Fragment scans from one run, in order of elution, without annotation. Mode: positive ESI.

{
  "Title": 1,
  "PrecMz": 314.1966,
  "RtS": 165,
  "mz": [314.1956,272.1720,243.1526,218.1416,217.1376,203.1209,189.0701,188.0518,185.1081,170.0779,169.0764,165.0324,163.0172,158.1159,157.1124,149.0752,147.0968,146.0951,146.0375,144.0585,142.0827,141.0793,132.0768,132.0571,130.0620,130.0396,120.0542,100.0122,95.0592,86.0676,71.0379,70.0342],
  "ab": [2.3,1.3,1.1,2.3,20.8,4.5,1.1,10.6,2.8,1.1,25.9,1.7,1.3,1.7,15.7,1.2,3.8,73.4,4.5,2.2,4.3,100.0,6.4,1.5,4.0,2.1,1.4,1.0,1.6,42.7,5.0,75.9]
}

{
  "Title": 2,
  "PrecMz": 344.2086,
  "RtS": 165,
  "mz": [247.1499,243.1553,233.1349,231.1522,230.1420,229.1387,227.1562,217.1181,215.1230,201.1047,200.1646,199.1626,199.0902,187.1250,183.1308,172.0945,171.0931,169.1143,168.1173,159.0693,153.0786,146.0950,142.1005,132.0777,132.0587,130.0396,120.0557,118.0628,116.0450,101.0444,87.0700,86.0679,84.0156,74.0295,70.0343,69.0397],
  "ab": [9.5,7.2,11.4,7.8,3.5,42.3,2.5,1.9,5.6,10.5,3.2,25.9,3.4,27.0,5.5,3.3,14.3,4.7,4.5,2.6,3.1,12.4,12.1,7.7,3.2,1.8,8.2,1.9,15.1,2.6,5.2,100.0,3.5,8.7,15.6,3.6]
}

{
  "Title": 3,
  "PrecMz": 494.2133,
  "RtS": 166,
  "mz": [419.1771,365.1662,348.1381,345.1370,330.1261,279.1588,277.1769,262.1340,246.1106,245.1059,245.0447,244.1214,230.1232,228.0984,227.0948,212.1123,179.0295,170.1062,170.0078,169.1021,163.9976,163.0049,162.0012,151.0897,145.0389,143.9888,142.0094,133.0779,130.0261,129.0415,120.0559,115.9915,109.0744,107.0598,86.0679,85.0361],
  "ab": [15.5,8.9,13.1,3.9,2.9,3.7,3.8,4.5,4.8,33.0,3.5,5.6,7.5,3.4,12.5,3.5,3.0,3.7,3.0,31.0,4.0,5.6,100.0,25.0,3.1,24.7,4.2,19.0,3.3,3.1,10.5,18.5,8.4,3.4,3.1,4.0]
}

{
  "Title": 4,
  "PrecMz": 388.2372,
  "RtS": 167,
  "mz": [386.1683,276.1522,275.1463,273.1278,231.1541,227.1583,215.1236,200.1661,199.1622,197.1100,187.0669,163.0587,162.0552,159.0719,157.1123,157.0756,146.0953,146.0582,145.0468,144.0432,143.0961,142.0997,132.0782,132.0559,130.0416,129.0788,129.0421,128.0830,116.0457,102.0276,98.0336,87.0715,86.0675,84.0156,72.0508,70.0348],
  "ab": [2.7,2.6,16.5,3.5,2.5,6.1,2.2,9.9,51.8,10.4,3.7,4.7,76.3,5.9,2.7,8.4,2.6,2.8,4.9,61.9,8.6,7.3,3.3,2.5,3.3,14.2,3.9,2.6,9.2,12.7,2.5,4.7,100.0,14.3,7.6,3.1]
}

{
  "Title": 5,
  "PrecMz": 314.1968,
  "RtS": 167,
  "mz": [314.1956,299.0096,245.1695,243.1553,217.1346,203.1229,199.1663,197.0501,191.1248,191.0209,188.0505,185.1119,183.0774,183.0483,169.0778,165.0333,158.1169,157.1122,149.0748,146.0970,141.0793,137.0375,133.0799,132.0778,131.0623,130.0620,123.0552,121.0461,120.0565,107.0616,107.0231,93.0420,87.0701,86.0675,70.0344,69.0408],
  "ab": [1.8,1.4,5.1,1.3,1.4,6.4,2.9,1.4,1.9,1.3,3.2,6.0,1.5,1.8,2.0,5.8,2.9,64.0,1.5,6.4,10.8,1.4,1.6,26.0,2.7,25.6,1.4,1.3,1.3,2.1,2.4,1.7,3.0,100.0,6.9,2.1]
}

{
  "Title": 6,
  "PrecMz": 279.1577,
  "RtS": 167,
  "mz": [166.0656,149.0368,131.0267,121.0583,120.0559,107.0241,105.0433,103.0277,95.0588,93.0425,91.0276,86.0674],
  "ab": [4.3,1.4,1.3,7.5,100.0,1.2,1.6,10.3,1.2,3.0,1.4,25.4]
}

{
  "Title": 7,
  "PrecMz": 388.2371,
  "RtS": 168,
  "mz": [386.2082,386.1655,356.1473,276.1491,275.1482,227.1594,215.1234,201.1072,200.1658,199.1632,197.1111,180.0814,176.0723,174.1107,173.1086,164.0588,163.0583,162.0552,159.0679,157.1123,157.0770,145.0435,144.0431,143.0956,142.0995,132.0779,130.0653,129.0786,129.0416,128.0822,116.0453,102.0290,87.0704,86.0679,84.0159,72.0494],
  "ab": [4.3,6.6,9.4,3.9,14.9,6.3,6.6,4.9,5.1,41.9,11.0,5.7,4.2,3.0,24.6,3.8,8.6,88.5,3.2,3.1,3.2,4.5,60.2,8.8,4.5,5.9,4.0,14.9,2.8,6.2,5.2,10.0,6.8,100.0,15.4,3.8]
}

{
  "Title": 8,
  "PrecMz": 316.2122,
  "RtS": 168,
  "mz": [314.1921,313.1958,298.0970,273.0522,245.1737,238.1665,203.1198,202.1129,201.1054,188.0520,185.1103,185.0291,179.0169,177.0764,174.9926,173.0612,167.0613,165.0331,159.0655,158.1175,157.1123,157.0656,155.9877,155.0237,146.0954,144.9949,138.9878,136.0367,132.0783,130.0385,125.0708,120.0555,119.0623,114.0666,86.0678,70.0351],
  "ab": [4.0,4.0,3.3,3.7,8.0,4.2,16.4,3.6,3.9,9.1,5.8,3.9,4.6,3.5,3.5,4.5,3.3,12.3,7.3,5.1,55.7,3.7,3.7,5.5,4.8,4.3,3.3,11.5,12.0,6.5,4.3,4.3,7.3,3.4,100.0,12.3]
}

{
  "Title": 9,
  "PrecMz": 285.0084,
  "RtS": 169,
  "mz": [285.0088,219.0251,157.9863,156.9934,155.9901,131.9899,129.9926,120.0311,110.0344,109.0217,108.0182,93.0242,92.0214,80.0210,65.0071],
  "ab": [1.5,1.4,3.8,3.4,80.4,2.7,9.5,1.6,4.8,6.0,100.0,3.5,73.8,2.1,5.5]
}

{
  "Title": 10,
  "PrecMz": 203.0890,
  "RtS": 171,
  "mz": [203.0896,161.0752,155.0389,146.0486,145.0419,144.0685,143.0626,142.0552,141.0465,132.0655,131.0617,130.0519,129.0455,128.0381,127.0306,117.0437,116.0365,115.0288,105.0436,103.0285,91.0261],
  "ab": [2.7,2.9,6.1,1.3,2.4,1.7,14.2,1.6,2.9,7.4,100.0,3.2,30.2,42.6,2.7,2.8,13.6,21.4,1.4,1.3,11.9]
}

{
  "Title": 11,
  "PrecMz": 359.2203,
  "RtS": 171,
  "mz": [325.1633,265.1437,260.1461,247.1143,243.1183,227.0956,226.0914,214.1015,201.1057,200.1216,197.0737,187.0903,186.1049,183.0938,180.0493,170.0803,169.0770,166.0655,157.0767,156.0814,155.0954,152.0488,146.0952,144.0785,142.0816,141.0796,132.0782,127.0622,124.0513,109.9979,99.0647,97.9961,96.0532,87.0266,86.0676,72.0503],
  "ab": [7.7,5.0,10.4,6.5,14.5,5.4,35.9,15.0,53.4,19.6,12.7,13.1,100.0,18.2,5.0,4.6,68.0,40.6,4.7,5.2,8.5,20.4,43.3,6.0,6.0,90.5,13.2,54.6,10.6,11.1,5.3,8.7,5.2,8.9,41.2,34.0]
}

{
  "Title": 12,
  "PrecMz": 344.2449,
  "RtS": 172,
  "mz": [277.1402,245.1730,231.1538,229.1379,213.1434,211.1289,202.0689,199.1632,188.1283,187.1253,186.1530,185.1458,183.1300,183.0925,180.0809,171.0583,169.1132,146.0954,143.0956,142.0997,141.0790,132.0783,126.1027,126.0680,126.0303,124.0877,120.0558,116.0464,101.0437,87.0712,86.0678,84.0144,74.0300,72.0500,70.0339,69.0372],
  "ab": [3.1,2.9,13.5,14.5,5.6,1.9,2.5,9.5,2.5,75.8,1.9,47.6,9.1,2.2,5.5,2.1,1.9,7.2,7.9,13.2,4.7,16.4,1.9,1.7,2.6,3.3,3.8,1.7,7.2,2.5,100.0,2.3,3.6,12.9,9.4,1.9]
}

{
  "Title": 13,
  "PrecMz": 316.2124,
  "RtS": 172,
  "mz": [245.1686,217.0327,203.1217,185.1453,185.1089,166.0658,158.1156,157.1124,146.0952,143.0948,136.0389,133.0819,132.0782,131.0237,122.0619,121.0593,120.0558,114.0675,107.0596,104.0318,103.0279,91.0248,87.0722,86.0678,84.0154,72.0506,69.0385],
  "ab": [1.7,2.6,3.4,1.0,5.1,2.0,6.2,74.3,3.2,3.6,1.4,1.7,28.2,1.0,1.5,42.5,64.5,1.2,1.7,3.9,3.6,1.6,3.8,100.0,1.3,8.1,2.1]
}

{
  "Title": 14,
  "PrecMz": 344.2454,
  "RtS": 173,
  "mz": [245.1705,233.1344,231.1548,229.1395,215.1221,213.1419,201.1046,199.1624,197.1115,188.1281,187.1252,186.1480,185.1461,183.1304,183.0926,173.1083,171.0570,169.1128,155.0947,152.0863,146.0961,142.1002,138.0671,132.0780,130.0633,129.0792,126.0301,124.0870,120.0568,101.0444,87.0718,86.0678,84.0153,74.0296,72.0504,70.0344],
  "ab": [8.2,30.2,11.4,3.7,9.9,4.5,2.6,12.4,2.6,2.6,51.5,3.1,33.7,3.4,8.0,21.4,1.7,2.6,6.4,2.6,4.2,24.2,1.9,52.3,2.4,2.7,3.8,2.3,1.8,4.9,6.6,100.0,5.9,7.2,24.6,4.7]
}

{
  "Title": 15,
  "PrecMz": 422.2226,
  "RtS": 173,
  "mz": [389.2009,371.1866,310.1390,309.1337,275.1473,263.1237,261.1471,249.1094,248.1122,234.1537,233.1492,230.1013,214.1024,212.0889,197.1106,191.0988,173.1084,169.1130,163.0577,162.0550,152.0481,145.0472,144.0431,136.0521,132.0569,130.0642,129.0783,121.0602,120.0558,116.0449,103.0276,102.0284,87.0714,86.0678,84.0158,70.0343],
  "ab": [3.7,5.2,1.9,9.5,3.5,4.0,2.5,1.6,6.1,5.4,32.9,6.9,2.8,2.5,2.2,1.6,1.6,2.6,4.7,40.3,1.9,1.7,21.2,6.7,2.0,2.0,2.1,8.6,100.0,2.8,3.3,4.6,3.8,28.6,3.5,2.0]
}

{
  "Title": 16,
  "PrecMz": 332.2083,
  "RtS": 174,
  "mz": [302.1490,284.1394,234.1344,233.1338,215.1219,201.1049,199.1604,187.0884,183.0950,176.0882,174.1124,173.1081,171.1302,164.0535,160.0954,159.0919,155.0970,149.0739,147.0988,147.0253,146.0953,146.0243,143.0955,136.0393,132.0776,128.0826,126.0694,120.0569,114.0661,105.0433,104.0262,95.0597,87.0707,87.0262,86.0681,72.0503],
  "ab": [4.9,2.6,2.8,30.1,3.9,5.1,1.3,5.6,3.0,2.0,4.0,44.4,1.3,2.8,2.5,29.1,4.0,1.5,7.0,3.6,100.0,1.2,8.5,5.6,3.3,2.2,1.1,2.1,3.7,1.3,3.1,1.2,2.7,1.4,52.9,19.3]
}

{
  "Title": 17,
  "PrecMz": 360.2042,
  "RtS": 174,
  "mz": [344.1630,261.1303,243.1178,226.0916,215.0855,202.1100,202.0685,201.1051,188.0923,187.0889,184.0782,183.0935,173.0759,170.0618,169.0768,166.0657,160.0551,159.0710,156.0801,152.0489,147.0977,146.0954,143.0643,142.0635,141.0795,137.0410,136.0386,128.0651,128.0462,127.0624,124.0518,97.9969,88.0108,87.0715,86.0678,72.0503],
  "ab": [2.7,8.4,2.5,6.8,6.3,2.6,7.8,30.9,6.5,100.0,1.9,3.6,2.4,5.1,16.0,7.0,4.5,1.9,2.4,3.4,2.5,46.7,2.3,33.3,7.6,3.9,92.2,1.8,2.8,17.3,1.9,2.0,4.2,2.0,25.0,16.1]
}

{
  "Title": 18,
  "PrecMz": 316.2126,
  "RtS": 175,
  "mz": [314.1121,245.1696,239.0744,217.1380,203.1214,185.1461,185.1079,171.0928,157.1124,147.0982,146.0953,144.0989,143.0952,132.0780,100.0488,87.0714,86.0677,73.0534,72.0504],
  "ab": [1.2,3.2,1.2,12.5,1.9,1.1,2.3,11.5,12.4,6.1,100.0,5.2,95.8,5.6,1.5,2.4,50.3,1.6,43.7]
}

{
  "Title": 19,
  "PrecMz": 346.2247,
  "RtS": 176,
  "mz": [247.1514,245.1691,233.1345,231.1540,215.1210,213.1430,201.1061,197.1109,188.1286,187.1256,186.1493,185.1456,183.0928,174.1114,173.1086,164.0709,155.0963,152.0852,147.0985,146.0953,142.0999,138.0678,132.0784,130.0630,129.0801,128.0831,125.0826,120.0555,112.0871,110.0709,101.0443,87.0717,86.0677,84.0162,74.0301,72.0505],
  "ab": [3.6,2.1,5.9,3.6,3.4,1.7,5.4,1.5,2.0,12.9,2.4,18.1,2.3,5.7,100.0,1.4,5.6,1.7,1.9,21.4,6.6,2.1,13.5,2.6,8.1,20.2,1.5,3.1,1.8,3.4,13.8,1.9,37.1,1.9,6.4,13.6]
}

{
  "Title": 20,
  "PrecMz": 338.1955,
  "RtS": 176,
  "mz": [338.1945,243.1553,238.1117,237.1083,229.1399,205.0769,189.1073,182.0879,181.0866,180.0826,178.0871,177.0824,163.0543,153.0189,136.0391,132.0786,131.0261,129.0777,121.0598,121.0400,120.0558,105.0418,103.0282,86.0677,72.0499,70.0337],
  "ab": [48.1,2.0,2.0,18.3,7.4,3.8,1.1,1.2,7.2,65.4,2.3,26.7,3.6,1.3,1.5,1.7,1.6,2.0,9.9,3.3,100.0,1.2,1.6,1.9,8.5,3.9]
}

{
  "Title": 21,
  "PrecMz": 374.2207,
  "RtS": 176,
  "mz": [372.2138,372.1723,277.1437,263.1248,261.1133,257.1354,243.1183,229.0996,217.1187,215.1223,211.0903,205.0682,201.1053,197.1115,188.0514,184.0982,183.1308,183.0938,172.0876,169.1131,164.0533,156.0803,155.0976,152.0863,147.0952,146.0950,138.0678,132.0786,129.0423,120.0561,116.0455,102.0282,86.0675,84.0161,72.0498,70.0348],
  "ab": [10.5,10.4,16.4,7.2,17.3,23.2,53.4,6.8,12.3,73.7,13.1,7.2,45.5,46.3,10.0,8.0,22.1,80.3,11.0,6.8,17.6,8.4,7.3,7.0,6.9,35.2,7.6,49.1,6.6,26.0,10.7,36.8,100.0,21.5,24.6,20.3]
}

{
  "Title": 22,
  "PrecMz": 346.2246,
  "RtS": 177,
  "mz": [257.1362,248.1526,247.1509,245.1594,231.1516,229.1395,215.1216,201.1057,197.1104,188.1284,187.1251,185.1456,183.0946,174.1118,173.1088,172.1140,169.1143,155.0968,147.0980,146.0954,143.0966,142.1009,141.1158,138.0682,132.0779,129.0806,128.0833,120.0552,111.0658,110.0706,101.0441,87.0724,86.0677,84.0160,74.0298,72.0504],
  "ab": [3.4,2.7,29.8,1.7,1.8,8.1,2.8,9.1,5.7,2.9,22.7,7.0,3.1,2.1,39.6,1.3,9.6,4.8,6.7,100.0,1.6,3.0,3.6,8.1,3.3,4.3,28.0,2.1,1.9,1.4,2.4,2.1,46.9,1.5,10.5,25.7]
}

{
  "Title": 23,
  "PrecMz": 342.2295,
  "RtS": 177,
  "mz": [342.2277,247.1488,245.1686,244.1586,243.1553,230.1427,229.1391,211.1270,197.1108,187.1248,185.1452,184.1325,183.1304,173.1090,169.1136,146.0954,132.0785,129.0790,128.0823,126.0301,98.0326,86.0681,72.0501,71.0373,70.0343],
  "ab": [1.7,2.8,2.9,9.8,100.0,3.2,41.0,4.1,4.7,3.1,3.6,2.3,25.1,3.8,12.6,26.6,6.7,1.3,2.6,1.8,2.9,16.4,7.4,1.9,33.7]
}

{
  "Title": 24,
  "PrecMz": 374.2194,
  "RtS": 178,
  "mz": [372.1764,277.1430,263.1260,261.1126,258.1397,257.1353,247.0489,243.1187,230.1222,229.1022,225.1078,217.1188,215.1219,202.1093,201.1057,198.1130,197.1106,183.1297,183.0939,180.0820,172.0929,156.0818,147.0983,146.0954,142.0998,141.0443,132.0788,130.0249,129.0428,126.0301,120.0557,102.0281,86.0677,84.0154,72.0504,70.0347],
  "ab": [3.3,11.9,2.9,5.3,8.3,64.5,3.2,4.7,4.5,22.9,16.7,6.5,8.0,9.9,97.6,10.6,91.1,3.5,13.1,9.0,2.9,7.4,5.6,100.0,8.5,3.1,4.1,2.9,5.0,2.9,20.7,42.3,42.7,18.7,34.4,8.6]
}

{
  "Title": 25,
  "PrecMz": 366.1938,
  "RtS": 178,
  "mz": [366.1913,364.2122,350.1991,324.1809,321.1593,268.1225,267.1209,265.1390,251.1230,249.1082,235.0917,233.1489,217.0778,207.0958,189.0814,187.0887,181.0864,180.0823,173.1091,172.0560,163.0552,162.0716,159.0917,152.0347,144.0589,143.0591,141.0788,136.0514,131.0258,121.0592,121.0400,120.0561,103.0279,87.0267,86.0670,72.0508],
  "ab": [1.9,64.3,2.6,4.7,2.1,1.6,14.3,2.9,3.1,2.9,1.9,5.7,2.4,16.5,1.6,3.8,5.6,79.8,7.1,1.1,5.8,3.1,9.7,3.1,1.5,1.5,1.1,1.6,1.2,7.4,3.9,100.0,1.7,1.2,5.5,7.4]
}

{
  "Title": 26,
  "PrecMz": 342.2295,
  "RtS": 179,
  "mz": [342.2279,245.1638,244.1583,243.1548,230.1438,229.1387,217.0669,211.1273,197.1098,184.1330,183.1298,173.1106,170.1181,169.1127,165.1188,161.0393,147.0985,146.0951,136.0515,132.0791,129.0781,126.0302,105.0425,98.0331,91.0247,87.0711,86.0674,84.0513,72.0501,71.0388,70.0343],
  "ab": [1.3,3.2,11.2,100.0,1.9,21.7,1.1,3.3,2.7,1.9,17.9,1.2,1.2,11.3,1.6,1.2,2.4,20.8,2.0,2.9,2.5,2.0,1.3,4.2,1.1,1.3,13.8,1.3,7.0,2.7,58.6]
}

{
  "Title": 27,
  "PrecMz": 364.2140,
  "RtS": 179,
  "mz": [364.2118,251.1249,234.1525,233.1489,232.1373,231.1336,180.0821,159.0914,143.0590,137.0240,136.0387,121.0592,120.0559,114.0662,104.0443,104.0298,103.0274,87.0278,86.0677,72.0502],
  "ab": [10.1,4.5,2.0,13.0,1.1,5.8,10.0,17.0,3.8,1.0,2.2,7.2,100.0,1.8,1.9,1.2,2.5,1.3,20.0,1.5]
}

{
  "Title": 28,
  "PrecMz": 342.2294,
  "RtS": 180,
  "mz": [342.2286,297.0291,245.1717,243.1555,209.0276,197.1103,185.1452,183.1308,170.1165,169.1132,147.0984,146.0952,86.0681,72.0505,70.0343],
  "ab": [1.2,1.1,7.6,2.6,1.1,12.9,2.3,1.9,7.1,100.0,1.8,26.1,4.5,3.5,26.3]
}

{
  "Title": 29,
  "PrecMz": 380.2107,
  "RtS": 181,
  "mz": [281.1372,265.1419,263.1254,234.1524,233.1479,231.0987,221.1121,219.1320,207.0964,203.1018,201.1060,185.1441,181.0853,180.0824,176.0888,174.1116,173.1086,163.0552,155.0959,152.0344,146.0953,138.0682,137.0543,136.0524,131.0263,129.0858,128.0828,121.0591,121.0403,120.0559,103.0274,101.0436,91.0270,86.0678,74.0294,72.0503],
  "ab": [12.2,1.7,3.2,1.6,6.2,1.8,5.1,1.8,4.1,3.4,6.0,2.3,8.2,70.0,2.3,3.0,45.6,5.5,3.1,5.5,9.3,3.5,2.6,33.1,1.5,1.6,15.3,8.9,1.8,100.0,2.6,4.0,1.8,12.4,3.1,7.6]
}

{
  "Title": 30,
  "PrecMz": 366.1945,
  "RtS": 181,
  "mz": [364.2122,350.1254,346.2003,334.1820,307.1175,289.1070,267.1530,233.1492,219.1185,217.1398,207.0950,191.0630,180.0697,176.0849,173.1089,166.0647,162.0717,159.0910,158.0782,152.0350,150.0547,149.0741,146.0949,137.0410,136.0386,132.0776,121.0596,120.0557,119.0116,109.0767,107.0599,104.0447,103.0275,95.0578,86.0677,72.0513],
  "ab": [100.0,1.5,1.7,2.1,4.8,1.6,2.9,6.3,3.8,2.1,7.0,6.9,2.6,3.0,1.7,2.1,2.5,7.4,1.6,1.6,6.5,3.1,2.3,9.1,83.1,9.7,9.0,92.6,1.9,1.5,3.1,1.5,3.9,1.9,12.7,1.9]
}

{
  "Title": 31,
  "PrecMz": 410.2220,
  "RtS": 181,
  "mz": [368.2361,291.1212,259.0940,249.1087,237.1113,232.1007,231.0964,229.1037,202.1097,201.1058,197.1106,196.0800,192.0849,186.0732,185.1449,185.1092,183.0936,181.0860,180.0829,179.0500,163.0547,157.1115,156.0802,146.0954,138.0666,137.0555,136.0522,131.0257,130.0609,121.0594,120.0560,103.0264,102.0282,86.0683,84.0152,72.0508],
  "ab": [6.6,21.1,4.5,4.9,3.5,3.9,29.8,7.8,6.8,43.5,3.9,8.0,4.7,4.2,5.0,6.1,10.0,7.8,77.4,3.2,6.1,4.0,5.1,4.7,4.6,4.9,33.7,2.8,5.2,11.2,100.0,2.8,17.6,6.7,8.4,15.5]
}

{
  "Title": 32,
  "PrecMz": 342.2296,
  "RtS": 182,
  "mz": [245.1713,197.1102,185.1461,183.0953,170.1162,169.1132,147.0993,146.0953,100.0492,86.0676,72.0507,71.0379,70.0342],
  "ab": [6.8,12.1,2.1,1.3,6.6,100.0,1.6,27.7,2.2,8.4,5.2,2.4,49.4]
}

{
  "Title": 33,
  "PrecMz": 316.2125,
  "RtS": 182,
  "mz": [273.0264,204.1256,203.1211,171.0922,159.0690,156.0762,147.0985,146.0953,144.0969,143.0952,135.0569,111.0175,87.0716,86.0676,69.0393],
  "ab": [2.3,1.2,28.3,10.9,1.3,1.1,5.6,85.7,2.6,61.9,1.1,1.2,3.9,100.0,4.1]
}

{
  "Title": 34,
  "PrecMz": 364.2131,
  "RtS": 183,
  "mz": [364.2124,346.2052,278.1271,261.1478,251.1255,233.1484,231.1326,219.0948,207.0933,205.1049,199.1177,197.1121,193.0762,180.0687,177.0291,173.0765,159.0953,158.0826,152.0361,151.0170,150.0554,149.0714,137.0358,136.0386,130.0398,122.0637,121.0593,120.0560,119.0087,117.0444,109.0733,107.0596,104.0447,103.0291,95.0576,86.0674],
  "ab": [23.9,1.5,4.1,1.1,7.2,12.8,1.3,1.2,1.1,1.1,1.4,1.3,1.3,3.5,1.3,1.2,1.6,2.3,2.4,2.1,5.2,1.4,1.9,51.7,1.9,1.6,6.7,100.0,1.4,1.7,1.2,1.3,3.2,1.6,1.1,13.0]
}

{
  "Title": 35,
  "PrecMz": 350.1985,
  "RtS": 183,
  "mz": [348.1948,334.1780,280.1605,279.1572,219.1338,209.0755,192.1029,191.0997,181.0810,180.0820,175.0695,170.0393,163.0553,160.0717,159.0712,157.1146,152.0349,147.0198,146.0946,146.0376,144.0594,143.0955,137.0422,136.0385,133.0788,132.0791,132.0572,130.0430,127.0614,121.0596,121.0389,120.0560,104.0266,103.0268,86.0688,72.0500],
  "ab": [1.1,2.3,1.1,3.0,1.1,1.1,1.1,14.9,2.3,17.8,2.4,3.7,1.2,1.5,22.0,1.1,3.7,1.3,9.4,1.8,9.7,14.8,1.8,21.9,1.1,7.1,8.2,7.6,2.8,7.8,2.2,100.0,1.4,1.9,3.4,6.5]
}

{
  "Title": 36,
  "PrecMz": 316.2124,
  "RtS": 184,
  "mz": [204.1241,203.1214,202.0694,201.0604,171.0926,148.1023,147.0986,146.0952,144.0981,143.0952,87.0705,86.0677],
  "ab": [1.3,41.1,1.1,1.1,14.4,1.0,6.7,100.0,6.1,78.2,3.4,92.1]
}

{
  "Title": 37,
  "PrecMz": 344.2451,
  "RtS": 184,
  "mz": [234.1349,233.1340,231.1552,215.1210,201.1059,185.1466,183.0949,174.1120,173.1083,169.1121,155.0966,147.0999,146.0951,132.0773,128.0831,105.0398,87.0719,87.0267,86.0676,72.0500,70.0340,69.0383],
  "ab": [1.2,21.7,2.2,2.6,6.3,8.9,2.3,4.8,100.0,5.1,2.3,2.2,58.3,4.3,10.6,2.1,2.2,2.1,61.8,4.1,3.7,1.1]
}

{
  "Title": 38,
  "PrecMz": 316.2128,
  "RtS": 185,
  "mz": [273.0253,268.0881,245.0571,227.0417,209.0406,205.0709,203.1225,203.0150,198.1689,185.1072,173.1094,171.0927,160.0564,159.0935,159.0686,157.0791,153.0699,149.0759,147.0970,146.0949,144.0981,143.0953,143.0627,137.0741,136.0379,130.0416,125.0739,123.0216,119.0617,107.0586,97.0389,95.0553,93.0456,87.0699,86.0678,75.0224],
  "ab": [6.8,1.7,2.2,2.1,2.5,3.1,12.6,2.4,2.6,1.8,1.7,6.9,2.3,2.0,2.1,2.4,2.1,1.6,5.0,59.6,3.1,100.0,2.2,2.6,1.8,2.6,2.0,1.9,2.1,1.8,1.7,2.0,1.7,6.4,69.9,2.4]
}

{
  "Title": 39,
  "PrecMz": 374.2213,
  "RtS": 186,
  "mz": [372.1812,339.1844,278.1429,277.1415,261.1301,243.1564,243.1207,229.1028,226.0916,219.1337,202.1093,201.1057,200.1220,197.1116,185.1469,184.0799,183.0937,180.0826,169.1136,169.0779,166.0654,156.0805,155.0964,147.0980,146.0951,141.0799,138.0681,120.0557,112.0857,109.9973,104.0271,88.0099,87.0717,86.0679,72.0500,70.0341],
  "ab": [5.5,4.2,3.4,48.0,13.5,10.0,4.4,11.6,10.0,3.7,9.5,100.0,24.9,4.4,3.2,4.9,25.7,22.2,7.0,2.8,13.6,16.2,17.2,6.2,60.2,26.3,7.1,23.7,3.0,4.0,3.5,3.1,5.3,75.1,6.7,19.0]
}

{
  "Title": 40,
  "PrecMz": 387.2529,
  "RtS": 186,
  "mz": [287.1291,274.1646,257.1363,256.1516,242.1345,225.1068,224.1229,219.0966,216.1255,215.1223,214.1380,208.0798,202.0685,198.1137,197.1104,196.1269,179.0288,170.0975,169.1133,162.0017,160.0547,159.0631,152.0853,147.0982,146.0951,141.0434,132.0976,131.0943,129.0423,127.0879,102.0282,101.0442,87.0708,86.0677,84.0155,83.0310],
  "ab": [6.5,3.2,23.5,55.4,14.5,22.6,3.6,4.6,6.6,61.3,11.7,21.4,16.8,10.3,81.2,26.0,5.7,11.7,4.6,4.7,5.7,36.5,10.9,5.2,50.9,6.5,4.1,48.0,19.1,3.8,12.1,6.6,4.2,100.0,18.7,3.9]
}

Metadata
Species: Rhodofomes cajanderi
MS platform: impact HD
Extract: methanol
Material: mushroom fruiting body tissue
Setting: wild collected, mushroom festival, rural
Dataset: Mount Pisgah Mushrooms 2019 Samples
Keywords: Mushrooms, Mount Pisgah
Accession: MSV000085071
